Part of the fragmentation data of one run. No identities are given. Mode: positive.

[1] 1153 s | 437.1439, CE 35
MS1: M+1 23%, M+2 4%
Mass,Rel. Int.
249.058,3
267.103,25
273.153,5
285.082,100
286.179,7
291.065,20
296.942,5
315.060,8
333.010,6
357.050,12
383.051,4
401.000,15
419.039,42
420.023,5

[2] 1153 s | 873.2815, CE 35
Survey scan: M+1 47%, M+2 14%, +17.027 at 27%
Mass,Rel. Int.
285.120,26
291.119,11
395.107,9
401.085,8
413.032,12
419.117,22
431.113,21
437.019,100
557.123,12
569.080,10
583.043,42
702.982,15
720.851,21
854.790,16

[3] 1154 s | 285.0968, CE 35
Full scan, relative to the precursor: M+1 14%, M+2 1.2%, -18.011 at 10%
Mass,Rel. Int.
139.050,3
163.053,73
173.159,2
175.165,1
181.066,17
205.083,39
231.175,9
249.155,100
257.173,4
267.042,48

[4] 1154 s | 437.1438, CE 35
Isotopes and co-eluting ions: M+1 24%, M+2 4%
Mass,Rel. Int.
163.170,2
205.154,2
249.236,5
267.083,30
273.177,5
285.046,100
291.166,24
296.983,5
315.020,9
333.024,7
357.071,14
383.110,6
401.050,16
419.104,41

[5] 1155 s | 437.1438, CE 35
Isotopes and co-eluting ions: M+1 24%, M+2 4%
Mass,Rel. Int.
267.022,27
268.152,3
273.142,6
285.106,100
286.190,8
291.118,22
296.945,5
315.053,8
333.066,6
357.055,13
383.053,4
401.049,15
419.043,44
420.029,5

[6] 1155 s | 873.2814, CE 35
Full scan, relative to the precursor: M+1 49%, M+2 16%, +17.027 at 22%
Mass,Rel. Int.
285.094,32
291.103,13
383.118,12
395.135,14
413.069,12
419.130,26
431.102,25
436.469,12
437.158,100
575.135,13
583.018,68
703.163,12
721.134,19
854.901,18

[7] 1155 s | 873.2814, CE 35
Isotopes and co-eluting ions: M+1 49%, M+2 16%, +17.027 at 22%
Mass,Rel. Int.
285.070,22
291.077,9
413.196,7
419.043,21
431.015,22
436.953,100
557.113,9
568.976,8
582.324,8
582.978,52
684.975,7
703.005,12
721.097,15
854.992,16

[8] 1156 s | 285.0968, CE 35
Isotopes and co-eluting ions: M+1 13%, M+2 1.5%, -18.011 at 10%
Mass,Rel. Int.
139.115,4
147.070,1
163.054,72
173.156,1
175.071,1
181.145,17
205.034,41
231.068,11
249.076,100
257.161,3
267.050,52

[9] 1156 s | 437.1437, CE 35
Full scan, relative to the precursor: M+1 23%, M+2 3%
Mass,Rel. Int.
163.111,2
205.160,2
249.138,4
267.129,28
273.127,5
285.062,100
291.081,25
296.998,4
315.124,10
333.076,7
357.125,14
383.140,6
401.011,16
419.019,42

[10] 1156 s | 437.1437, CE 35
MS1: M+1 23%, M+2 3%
Mass,Rel. Int.
249.119,3
267.054,28
273.139,5
285.082,100
286.182,9
291.086,20
297.060,4
315.032,9
333.022,5
357.025,12
383.104,3
401.010,15
419.008,43
420.044,6

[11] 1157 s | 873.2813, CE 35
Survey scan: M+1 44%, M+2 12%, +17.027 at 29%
Mass,Rel. Int.
285.116,38
291.186,12
413.143,9
419.054,28
431.072,28
437.014,100
557.031,16
568.852,9
575.067,13
582.943,52
702.829,17
720.456,9
721.165,12
855.008,16

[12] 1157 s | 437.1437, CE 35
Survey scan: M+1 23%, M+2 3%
Mass,Rel. Int.
267.044,18
268.053,20
269.073,32
285.085,42
286.100,64
287.083,96
291.134,15
293.160,22
317.103,15
334.918,17
359.178,29
392.980,15
403.174,35
421.043,100

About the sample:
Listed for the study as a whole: Jatropha curcas, blank sample
Instrument: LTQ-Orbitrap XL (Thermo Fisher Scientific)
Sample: tissue: fruit; organism: Jatropha curcas; dev stage: stage 1 (female flower-buds); isolate: KDRI2022_SE15_JC0001
Dataset: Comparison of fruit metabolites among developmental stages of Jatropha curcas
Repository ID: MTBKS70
